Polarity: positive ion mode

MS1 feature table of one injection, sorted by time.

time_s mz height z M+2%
114 145.050 6.6e0 - -
115 449.222 1.5e1 - -
115 201.958 5.1e0 - -
116 145.019 1.4e1 - -
116 114.969 9.1e0 - -
117 186.959 1.7e1 - -
117 306.156 1.0e1 - -
117 112.957 6.1e0 - -
117 202.957 8.1e0 - -
118 100.508 5.1e0 - -
118 137.069 3.2e1 - -
118 270.308 1.0e1 - -
119 613.170 2.1e1 - -
119 121.066 2.1e1 - -
119 128.955 2.9e1 - -
119 247.135 2.7e1 - -
120 311.130 1.6e1 - -
120 308.083 8.6e0 - -
120 130.049 1.1e1 - -
120 166.083 8.1e0 - -
121 233.151 4.8e1 - -
121 703.153 5.1e0 - -
121 116.072 2.6e1 - -
121 122.025 6.1e0 - -
122 258.148 3.7e1 - -
122 474.227 1.7e1 - -
122 111.028 6.1e0 - -
122 276.151 9.1e0 - -
122 127.045 5.1e0 - -
123 261.058 1.5e1 - -
124 307.082 1.7e1 - -
124 159.962 8.1e0 - -
124 182.080 6.1e0 - -
125 171.112 7.1e0 - -
125 396.031 7.1e0 - -
126 261.145 3.2e1 - -
126 130.969 2.9e1 - -
126 260.166 1.5e1 - -
126 246.142 1.5e1 - -
126 114.976 1.4e1 - -
126 128.951 3.5e1 - -
126 100.514 4.3e0 - -
127 110.018 7.1e0 - -
128 191.952 7.1e0 - -
129 137.069 5.1e0 - -
129 123.044 1.0e1 - -
129 590.114 4.7e0 - -
130 478.112 2.8e1 - -
132 203.083 2.3e1 - -
132 114.974 1.0e1 - -
132 141.959 4.7e1 - -
133 143.042 5.1e0 - -
133 150.055 3.4e1 - -
133 241.157 1.2e1 - -
133 303.168 1.0e1 - -
134 194.112 8.1e0 - -
134 112.960 7.1e0 - -
134 169.979 6.1e0 - -
134 179.070 1.1e1 - -
134 126.958 5.1e0 - -
135 160.080 1.6e1 - -
136 102.013 6.1e0 - -
137 203.048 6.1e0 - -
138 403.035 5.1e0 - -
138 130.971 4.1e1 - -
138 109.031 9.1e0 - -
139 243.052 5.1e0 - -
139 114.971 1.3e1 - -
140 276.156 6.1e0 - -
140 127.034 5.1e0 - -
140 171.996 7.1e0 - -
140 130.053 6.1e0 - -
141 283.134 4.3e1 - -
141 186.960 2.9e1 - -
141 275.109 1.1e1 - -
141 147.074 5.1e0 - -
141 102.090 5.1e0 - -
142 143.957 1.1e1 - -
142 117.937 9.1e0 - -
142 112.957 5.1e0 - -
143 317.167 5.1e0 - -
143 120.077 5.1e0 - -
144 179.051 2.3e1 - -
144 244.081 6.1e0 - -
144 376.175 1.1e1 - -
145 114.074 6.1e0 - -
145 250.100 9.1e0 - -
146 128.955 3.2e1 1 -
146 111.023 1.3e1 - -
146 112.016 7.1e0 - -
147 187.063 2.3e1 - -
147 112.963 1.1e1 - -
147 139.021 5.1e0 - -
148 138.055 1.7e1 - -
148 186.961 3.2e1 - -
148 100.511 6.1e0 - -
149 184.996 4.3e0 - -
150 102.014 6.1e0 - -
151 171.030 2.6e1 - -
151 202.955 8.1e0 - -
151 182.982 8.1e0 - -
152 391.289 7.1e0 - -
153 154.966 5.1e0 - -
154 452.171 3.0e1 - -
154 188.041 2.6e1 - -
154 128.953 3.6e1 - -
154 745.364 2.3e1 - -
155 141.961 4.0e1 - -
155 143.960 8.1e0 - -
155 137.059 4.5e1 - -
155 260.166 1.1e1 - -
156 186.959 3.2e1 - -
156 338.108 3.3e1 - -
156 746.388 9.1e0 - -
156 100.506 7.1e0 - -
156 117.933 7.1e0 - -
157 110.017 7.1e0 - -
157 290.168 6.1e0 - -
158 215.143 9.1e0 - -
158 422.165 3.0e1 - -
158 158.005 2.0e1 - -
158 137.022 1.4e1 - -
159 130.970 4.0e1 - -
159 156.972 7.9e0 - -
159 250.136 7.1e0 - -
160 148.065 7.1e0 - -
162 476.254 6.1e0 - -
162 422.167 3.6e1 - -
163 304.186 1.3e1 - -
163 179.071 7.3e0 - -
163 173.129 1.4e1 - -
164 114.975 1.6e1 - -
164 159.962 1.0e1 - -
164 143.963 8.1e0 - -
165 114.077 5.1e0 - -
165 141.958 3.6e1 - -
166 158.086 1.2e1 - -
166 127.033 5.1e0 - -
166 308.097 4.6e1 - -
167 231.967 1.0e1 - -
167 449.231 5.1e0 - -
168 114.970 9.7e0 - -
168 112.964 8.1e0 - -
168 113.963 3.8e1 - -
169 110.016 9.1e0 - -
170 137.972 6.1e0 - -
170 132.106 2.2e1 - -
170 130.011 6.1e0 - -
171 159.033 3.4e1 - -
171 275.024 1.8e1 - -
171 157.136 8.9e0 - -
173 241.886 5.1e0 - -
173 113.965 4.4e1 - -
174 128.954 4.0e1 - -
174 186.962 3.3e1 - -
174 112.963 8.1e0 - -
174 232.181 7.2e0 - -
174 125.965 4.9e0 - -
175 360.216 2.7e1 - -
175 229.160 1.5e1 - -
176 342.217 4.5e1 - -
176 314.185 3.2e1 - -
176 135.098 2.8e1 - -
176 143.960 7.2e0 - -
176 302.226 5.1e0 - -
177 332.224 1.8e1 - -
178 110.020 1.4e1 - -
178 410.191 8.1e0 - -
179 158.001 1.2e1 - -
180 145.933 1.1e1 - -
180 411.159 5.1e0 - -
180 139.027 6.1e0 - -
180 202.951 5.1e0 - -
181 113.967 4.3e1 - -
181 111.020 2.1e1 - -
181 276.148 6.7e0 - -
182 126.962 5.1e0 - -
183 302.215 1.9e1 - -
183 110.022 7.1e0 - -
183 113.965 4.8e1 - -
183 141.957 3.5e1 - -
184 111.985 1.2e1 - -
184 186.959 2.4e1 - -
184 111.018 2.0e1 - -
185 375.192 9.1e0 - -
185 198.002 9.1e0 - -
185 182.967 7.9e0 - -
185 116.070 7.0e0 - -
186 253.125 4.2e1 - -
186 127.037 5.1e0 - -
186 758.189 1.6e1 - -
187 141.962 3.4e1 - -
187 157.085 1.3e1 - -
188 886.233 2.0e1 - -
189 102.016 1.0e1 - -
189 110.017 1.0e1 - -
189 416.256 9.1e0 - -
190 126.959 5.1e0 - -
190 158.010 1.6e1 - -
190 100.505 9.1e0 - -
